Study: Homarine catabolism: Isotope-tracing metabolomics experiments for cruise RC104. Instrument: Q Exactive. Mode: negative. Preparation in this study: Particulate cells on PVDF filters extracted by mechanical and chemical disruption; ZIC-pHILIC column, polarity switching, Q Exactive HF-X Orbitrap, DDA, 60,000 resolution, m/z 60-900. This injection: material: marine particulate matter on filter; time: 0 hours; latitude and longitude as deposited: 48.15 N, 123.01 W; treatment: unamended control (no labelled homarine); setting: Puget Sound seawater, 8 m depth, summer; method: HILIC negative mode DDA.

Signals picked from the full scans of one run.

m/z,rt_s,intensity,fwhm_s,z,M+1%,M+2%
192.9626,1366,1.2e4,12,-,-,-
118.0077,1367,3.3e4,61,-,-,-
229.0726,1367,1.3e4,11,-,-,-
212.1320,1369,3.6e4,49,-,-,-
157.0105,1369,1.7e4,14,-,-,-
215.9929,1369,1.4e4,11,-,-,-
61.0179,1370,7.4e4,4,-,-,-
114.0547,1370,1.4e4,26,-,-,-
136.9781,1370,1.4e4,7,-,-,-
316.9009,1370,1.3e4,22,-,-,-
131.9902,1370,1.2e4,12,-,-,-
212.2380,1371,3.7e4,14,-,-,-
188.0457,1371,1.7e4,14,-,-,-
156.9384,1371,1.3e4,14,-,-,-
218.1042,1371,1.2e4,10,-,-,-
212.0255,1372,2.3e4,31,-,-,-
149.0821,1372,1.7e4,30,-,-,-
271.9003,1374,2.6e4,37,-,-,-
199.1694,1374,1.5e4,7,-,-,-
254.9125,1375,2.2e4,8,-,-,-
165.0660,1375,1.9e4,7,-,-,-
142.0610,1375,1.9e4,11,-,-,-
220.9158,1375,1.7e4,28,-,-,-
163.0695,1375,1.7e4,18,-,-,-
155.9992,1375,1.7e4,20,-,-,-
160.0698,1375,1.6e4,26,-,-,-
109.0757,1376,2.8e4,38,-,-,-
151.0694,1376,1.7e4,10,-,-,-
103.0135,1376,1.5e4,22,-,-,-
107.0366,1377,3.4e4,10,-,-,-
229.0838,1377,2.3e4,25,-,-,-
106.0478,1377,2.3e4,21,-,-,-
199.0729,1377,1.9e4,7,-,-,-
169.0609,1377,1.8e4,20,-,-,-
144.0191,1377,1.7e4,28,-,-,-
215.0930,1377,1.6e4,33,-,-,-
82.0478,1377,1.5e4,5,-,-,-
231.0881,1377,1.4e4,19,-,-,-
274.9215,1377,1.4e4,9,-,-,-
172.0700,1377,1.3e4,12,-,-,-
158.0542,1379,2.2e4,18,-,-,-
176.0648,1379,1.8e4,9,-,-,-
174.0412,1379,1.6e4,32,-,-,-
270.0653,1379,2.3e4,30,-,-,-
258.9437,1379,1.7e4,9,-,-,-
230.9542,1379,1.1e4,7,-,-,-
263.9114,1381,2.3e4,39,-,-,-
84.0441,1381,2.2e4,38,-,-,-
245.9133,1381,2.2e4,30,-,-,-
121.0587,1381,2.0e4,56,-,-,-
126.0660,1381,1.9e4,46,-,-,-
126.0377,1381,1.7e4,19,-,-,-
120.0271,1381,1.4e4,12,-,-,-
211.2782,1382,4.7e4,30,-,-,-
212.8744,1382,4.4e4,6,-,-,-
212.0175,1382,3.3e4,96,-,-,-
66.0165,1382,2.4e4,14,-,-,-
264.9102,1382,2.1e4,11,-,-,-
123.6875,1382,1.4e4,71,-,-,-
125.0537,1382,1.3e4,25,-,-,-
99.0074,1382,1.1e4,12,-,-,-
157.0105,1383,2.0e4,8,-,-,-
262.9012,1385,2.1e4,20,-,-,-
215.9930,1385,1.6e4,14,-,-,-
76.9967,1386,2.2e4,44,-,-,-
316.9009,1387,2.7e4,14,-,-,-
255.0996,1387,2.3e4,9,-,-,-
108.0320,1387,1.6e4,16,-,-,-
165.0659,1387,1.6e4,9,-,-,-
87.0267,1387,1.5e4,8,-,-,-
274.9444,1387,1.3e4,12,-,-,-
241.9227,1389,2.7e4,34,-,-,-
229.9150,1389,2.1e4,9,-,-,-
234.0990,1389,1.4e4,7,-,-,-
163.0691,1389,1.3e4,10,-,-,-
190.9178,1390,4.8e4,47,-,-,-
207.9524,1390,4.7e4,31,-,-,-
61.0257,1390,2.6e4,40,-,-,-
208.0720,1390,1.8e4,10,-,-,-
152.0818,1390,1.7e4,49,-,-,-
250.9218,1390,1.7e4,12,-,-,-
202.0616,1390,1.3e4,12,-,-,-
235.0831,1391,2.1e4,7,-,-,-
132.0294,1391,1.8e4,29,-,-,-
259.0946,1391,1.7e4,12,-,-,-
264.4117,1391,1.5e4,10,-,-,-
248.9649,1392,1.9e4,17,-,-,-
98.0427,1392,1.5e4,7,-,-,-
168.9601,1393,2.7e4,33,-,-,-
264.9426,1393,2.1e4,51,-,-,-
172.0699,1393,1.4e4,10,-,-,-
123.7134,1393,1.3e4,17,-,-,-
150.9583,1395,7.5e4,73,-,-,-
135.9815,1395,3.1e4,57,-,-,-
155.0352,1395,2.0e4,61,-,-,-
181.0610,1395,1.3e4,7,-,-,-
61.0165,1396,7.0e4,9,-,-,-
192.9716,1396,6.7e4,65,-,-,-
123.6674,1396,1.2e4,15,-,-,-
98.9655,1397,8.5e4,265,-,-,-
199.0729,1397,2.3e4,20,-,-,-
141.9652,1397,1.9e4,17,-,-,-
195.0879,1397,1.7e4,20,-,-,-
190.0806,1397,1.6e4,10,-,-,-
106.0157,1397,1.5e4,23,-,-,-
191.9747,1398,6.8e4,88,-,-,-
152.9824,1398,6.3e4,42,-,-,-
222.9292,1398,5.4e4,176,-,-,-
208.9491,1398,4.8e4,50,-,-,-
116.9583,1398,2.2e4,17,-,-,-
162.0411,1398,1.6e4,5,-,-,-
212.0256,1398,1.6e4,13,-,-,-
116.9272,1399,4.7e4,28,-,-,-
240.0885,1399,1.4e4,20,-,-,-
167.0645,1400,2.3e4,35,-,-,-
171.1380,1400,1.8e4,13,-,-,-
161.0539,1400,1.8e4,11,-,-,-
61.1153,1401,3.8e4,22,-,-,-
242.0678,1401,2.0e4,13,-,-,-
216.0521,1401,2.0e4,19,-,-,-
174.9401,1403,5.0e4,25,-,-,-
262.9011,1404,2.4e4,7,-,-,-
211.0618,1405,2.4e4,31,-,-,-
149.9615,1407,6.3e4,77,-,-,-
80.0120,1408,2.5e4,11,-,-,-
92.9742,1408,2.4e4,31,-,-,-
61.0075,1408,1.9e4,17,-,-,-
146.0460,1410,3.7e4,59,-,-,-
157.0106,1410,3.1e4,30,-,-,-
166.9514,1410,1.6e4,10,-,-,-
156.9383,1410,1.6e4,12,-,-,-
122.0234,1412,6.1e4,20,-,-,-
203.0930,1412,4.6e4,15,-,-,-
158.0713,1412,3.2e4,45,-,-,-
145.0396,1412,3.2e4,34,-,-,-
116.0190,1412,3.1e4,34,-,-,-
225.0886,1412,2.3e4,101,-,-,-
158.0542,1412,2.1e4,18,-,-,-
188.0932,1412,1.6e4,17,-,-,-
158.0461,1413,4.4e4,22,-,-,-
162.0492,1413,2.5e4,24,-,-,-
192.0881,1413,2.5e4,8,-,-,-
117.0290,1413,2.4e4,7,-,-,-
215.0929,1413,2.3e4,8,-,-,-
119.0476,1413,2.3e4,30,-,-,-
161.0822,1414,4.9e4,85,-,-,-
106.0157,1414,4.9e4,11,-,-,-
146.0236,1414,2.7e4,41,-,-,-
130.0498,1414,2.2e4,14,-,-,-
184.0620,1415,4.7e4,43,-,-,-
210.0777,1415,3.2e4,37,-,-,-
163.0696,1415,2.9e4,27,-,-,-
255.0995,1415,2.2e4,27,-,-,-
134.0428,1415,2.2e4,8,-,-,-
125.0456,1415,1.8e4,18,-,-,-
188.0820,1415,1.8e4,13,-,-,-
230.1041,1416,2.8e4,56,-,-,-
61.0019,1417,3.5e4,25,-,-,-
129.0909,1417,3.3e4,73,-,-,-
61.0138,1417,2.5e4,14,-,-,-
231.0881,1417,2.4e4,40,-,-,-
132.0385,1418,4.0e4,16,-,-,-
226.0728,1418,3.7e4,54,-,-,-
92.9660,1418,3.7e4,41,-,-,-
258.0993,1418,3.3e4,25,-,-,-
229.0839,1418,3.0e4,14,-,-,-
186.0665,1418,3.0e4,11,-,-,-
61.0201,1418,2.5e4,25,-,-,-
227.0570,1418,2.5e4,25,-,-,-
229.0726,1418,2.4e4,32,-,-,-
143.0815,1418,2.4e4,12,-,-,-
173.0823,1419,6.4e4,97,-,-,-
185.0824,1419,4.2e4,42,-,-,-
156.0556,1419,3.6e4,69,-,-,-
259.0946,1419,3.0e4,17,-,-,-
192.0518,1419,2.3e4,24,-,-,-
234.0628,1419,2.2e4,18,-,-,-
75.0187,1419,2.1e4,8,-,-,-
283.6310,1419,2.0e4,23,-,-,-
150.9583,1420,6.7e4,44,-,-,-
107.0367,1420,6.4e4,54,-,-,-
80.0127,1420,3.9e4,14,-,-,-
110.0364,1420,2.8e4,28,-,-,-
120.0316,1420,2.3e4,19,-,-,-
150.0491,1420,2.1e4,17,-,-,-
82.9596,1420,2.1e4,9,-,-,-
186.0512,1420,2.1e4,12,-,-,-
211.2787,1422,3.5e4,35,-,-,-
124.0585,1422,3.3e4,41,-,-,-
181.0358,1422,2.0e4,12,-,-,-
138.0549,1423,1.9e4,10,-,-,-
228.0694,1424,3.2e4,12,-,-,-
108.0319,1424,2.5e4,6,-,-,-
192.0600,1424,1.9e4,13,-,-,-
106.0158,1425,5.6e4,7,-,-,-
80.0127,1425,4.4e4,10,-,-,-
67.0005,1425,3.5e4,14,-,-,-
212.1315,1425,2.8e4,22,-,-,-
183.0667,1425,2.8e4,46,-,-,-
212.2363,1426,3.2e4,10,-,-,-
237.0624,1426,2.5e4,16,-,-,-
149.0709,1426,2.4e4,21,-,-,-
170.0462,1426,2.4e4,10,-,-,-
123.0316,1426,2.2e4,8,-,-,-
176.0649,1427,4.9e4,20,-,-,-
93.0192,1427,4.3e4,29,-,-,-
161.0539,1427,3.4e4,27,-,-,-
153.0770,1427,3.2e4,8,-,-,-
204.0770,1427,3.0e4,40,-,-,-
174.9734,1427,2.3e4,12,-,-,-
71.0237,1427,1.7e4,6,-,-,-
106.0478,1428,3.9e4,38,-,-,-
242.0679,1428,2.9e4,13,-,-,-
119.0431,1428,2.8e4,26,-,-,-
228.0885,1430,5.0e4,55,-,-,-
202.0615,1430,2.6e4,12,-,-,-
167.0645,1430,2.5e4,8,-,-,-
133.0588,1431,6.5e4,88,-,-,-
131.0238,1431,2.9e4,8,-,-,-
234.0626,1431,2.8e4,15,-,-,-
135.0426,1431,2.7e4,21,-,-,-
160.0141,1431,2.4e4,13,-,-,-
135.9815,1431,2.2e4,6,-,-,-
278.0891,1431,1.7e4,10,-,-,-
178.0725,1432,4.6e4,47,-,-,-
166.0534,1432,2.7e4,23,-,-,-
159.0400,1433,4.6e4,24,-,-,-
148.0617,1433,3.4e4,35,-,-,-
128.0089,1433,3.0e4,17,-,-,-
229.0839,1433,2.1e4,9,-,-,-
174.0775,1434,4.7e4,51,-,-,-
158.0461,1434,4.1e4,32,-,-,-
61.0255,1434,3.5e4,34,-,-,-
145.0144,1434,3.2e4,13,-,-,-
188.0649,1434,2.2e4,10,-,-,-
80.0125,1435,5.3e4,10,-,-,-
111.0380,1435,4.2e4,25,-,-,-
162.0492,1435,3.9e4,11,-,-,-
63.9994,1435,3.5e4,47,-,-,-
140.0535,1435,3.2e4,27,-,-,-
162.0411,1435,2.9e4,29,-,-,-
188.0820,1435,2.2e4,10,-,-,-
117.0292,1436,5.3e4,20,-,-,-
194.0675,1436,2.8e4,13,-,-,-
118.0286,1436,2.7e4,13,-,-,-
241.0839,1436,2.1e4,13,-,-,-
109.9983,1437,2.9e4,12,-,-,-
234.0991,1439,3.7e4,35,-,-,-
155.0352,1439,3.5e4,37,-,-,-
85.9982,1439,3.3e4,13,-,-,-
222.0626,1439,3.1e4,12,-,-,-
151.0375,1439,2.6e4,23,-,-,-
109.0506,1439,2.6e4,13,-,-,-
227.0570,1439,2.6e4,20,-,-,-
121.0588,1440,3.6e4,10,-,-,-
211.0829,1440,3.4e4,12,-,-,-
123.0663,1440,3.3e4,54,-,-,-
133.0144,1440,2.5e4,17,-,-,-
110.0710,1440,2.3e4,30,-,-,-
152.0818,1442,3.1e4,51,-,-,-
251.0782,1442,2.9e4,11,-,-,-
106.0285,1442,2.7e4,10,-,-,-
141.9835,1442,2.0e4,9,-,-,-
228.0694,1443,3.3e4,12,-,-,-
180.0597,1443,2.2e4,10,-,-,-
121.0143,1444,5.6e4,22,-,-,-
262.0942,1444,4.5e4,33,-,-,-
151.0332,1444,3.9e4,44,-,-,-
128.0534,1444,3.5e4,13,-,-,-
211.9118,1444,3.4e4,12,-,-,-
152.0342,1444,3.2e4,35,-,-,-
82.0478,1444,2.8e4,58,-,-,-
112.0584,1444,2.6e4,35,-,-,-
158.0558,1444,2.6e4,9,-,-,-
179.0646,1444,2.3e4,40,-,-,-
106.0157,1445,7.9e4,11,-,-,-
117.0291,1445,6.5e4,7,-,-,-
244.0835,1445,5.7e4,42,-,-,-
167.0645,1445,5.2e4,9,-,-,-
216.0521,1445,4.0e4,57,-,-,-
70.0285,1445,3.5e4,17,-,-,-
211.0619,1445,3.5e4,43,-,-,-
132.0304,1445,3.2e4,37,-,-,-
196.0356,1446,3.7e4,10,-,-,-
81.0081,1446,3.1e4,8,-,-,-
239.0781,1446,3.0e4,41,-,-,-
61.0029,1446,2.9e4,14,-,-,-
164.9384,1447,5.0e4,12,-,-,-
198.0777,1447,4.9e4,104,-,-,-
149.0822,1447,4.1e4,46,-,-,-
211.2788,1447,3.6e4,12,-,-,-
119.0431,1447,3.4e4,9,-,-,-
186.0413,1447,2.3e4,15,-,-,-
143.0701,1447,2.1e4,12,-,-,-
61.0364,1448,4.8e4,29,-,-,-
248.0785,1448,4.1e4,52,-,-,-
230.1041,1448,3.5e4,16,-,-,-
131.0238,1448,3.2e4,17,-,-,-
142.0328,1448,2.4e4,11,-,-,-
131.0449,1449,7.3e4,18,-,-,-
134.9599,1449,5.3e4,56,-,-,-
115.9977,1449,3.3e4,8,-,-,-
71.0237,1449,3.0e4,6,-,-,-
190.0806,1449,2.8e4,11,-,-,-
95.0318,1449,2.7e4,32,-,-,-
155.0564,1450,3.7e4,38,-,-,-
112.9843,1450,3.5e4,14,-,-,-
234.0991,1450,3.4e4,17,-,-,-
179.0647,1450,3.0e4,13,-,-,-
241.0839,1450,2.7e4,7,-,-,-
231.0518,1450,2.7e4,7,-,-,-
252.0734,1450,2.5e4,13,-,-,-
223.0465,1450,2.4e4,12,-,-,-
106.0158,1451,7.6e4,6,-,-,-
151.0695,1451,4.2e4,43,-,-,-
157.0105,1451,3.6e4,8,-,-,-
146.0460,1451,3.4e4,22,-,-,-
259.0947,1451,3.1e4,9,-,-,-
79.0162,1451,3.1e4,46,-,-,-
63.9994,1451,2.9e4,13,-,-,-
194.0675,1451,2.8e4,17,-,-,-
137.0473,1451,2.4e4,34,-,-,-
122.0711,1452,4.1e4,79,-,-,-
211.0466,1452,3.7e4,18,-,-,-
163.0695,1452,3.5e4,28,-,-,-
212.1312,1452,3.0e4,33,-,-,-
61.0259,1452,2.6e4,6,-,-,-
61.0034,1452,2.3e4,9,-,-,-
80.0128,1453,5.6e4,17,-,-,-
99.9878,1453,5.5e4,41,-,-,-
125.0456,1453,4.6e4,57,-,-,-
120.0314,1453,3.4e4,30,-,-,-
64.0179,1453,3.1e4,14,-,-,-
73.0394,1453,2.8e4,23,-,-,-
90.0183,1455,7.8e4,27,-,-,-
107.0601,1455,4.2e4,44,-,-,-
124.0585,1455,3.5e4,34,-,-,-
152.0818,1455,2.5e4,5,-,-,-
180.0599,1455,2.3e4,8,-,-,-
174.0299,1456,6.7e4,44,-,-,-
224.0671,1456,3.4e4,24,-,-,-
136.9981,1456,3.2e4,10,-,-,-
61.0360,1457,8.0e4,13,-,-,-
147.0188,1457,5.3e4,51,-,-,-
262.0943,1457,5.0e4,23,-,-,-
186.0512,1457,4.9e4,47,-,-,-
161.0346,1457,4.6e4,71,-,-,-
158.0461,1457,4.0e4,13,-,-,-
228.0694,1457,3.9e4,5,-,-,-
82.9596,1457,3.1e4,13,-,-,-
119.0476,1458,4.3e4,67,-,-,-
181.0358,1458,4.2e4,14,-,-,-
237.0624,1458,3.9e4,46,-,-,-
76.0108,1458,3.6e4,11,-,-,-
260.0787,1458,3.3e4,25,-,-,-
162.0491,1458,2.7e4,10,-,-,-
74.0190,1458,2.6e4,11,-,-,-
97.0276,1458,2.3e4,18,-,-,-
139.0248,1459,2.9e4,26,-,-,-
185.0825,1459,2.6e4,10,-,-,-
220.0721,1459,2.5e4,7,-,-,-
123.0317,1459,2.4e4,6,-,-,-
131.0449,1460,7.2e4,13,-,-,-
184.0355,1460,5.7e4,63,-,-,-
114.0547,1460,5.4e4,26,-,-,-
192.0518,1460,4.7e4,47,-,-,-
236.0783,1460,4.4e4,59,-,-,-
222.0626,1460,3.5e4,16,-,-,-
150.0378,1460,3.3e4,13,-,-,-
121.9983,1460,3.3e4,11,-,-,-
156.0768,1460,2.9e4,15,-,-,-
169.0357,1460,2.9e4,16,-,-,-
68.9969,1460,2.8e4,12,-,-,-
152.0535,1460,2.4e4,5,-,-,-
143.0814,1460,2.2e4,12,-,-,-
110.0364,1461,4.3e4,13,-,-,-
225.0624,1461,4.2e4,46,-,-,-
140.0535,1461,3.7e4,28,-,-,-
147.0383,1461,2.9e4,32,-,-,-
250.0942,1461,2.8e4,8,-,-,-
212.2367,1461,2.6e4,11,-,-,-
119.0431,1462,2.9e4,8,-,-,-
118.0285,1462,2.5e4,15,-,-,-
131.9903,1463,6.4e4,49,-,-,-
61.1153,1463,5.7e4,9,-,-,-
115.0217,1463,3.5e4,40,-,-,-
204.0771,1464,3.8e4,10,-,-,-
133.0144,1464,3.3e4,15,-,-,-
98.0108,1464,3.3e4,15,-,-,-
99.0438,1464,2.4e4,9,-,-,-
85.9983,1465,5.2e4,40,-,-,-
153.0488,1465,4.7e4,45,-,-,-
113.0231,1465,3.9e4,49,-,-,-
152.0818,1465,3.8e4,16,-,-,-
89.9795,1466,8.4e4,55,-,-,-
111.9877,1466,6.2e4,42,-,-,-
61.0036,1466,2.8e4,13,-,-,-
198.9554,1466,2.8e4,10,-,-,-
135.0426,1467,4.5e4,24,-,-,-
152.0342,1467,3.8e4,9,-,-,-
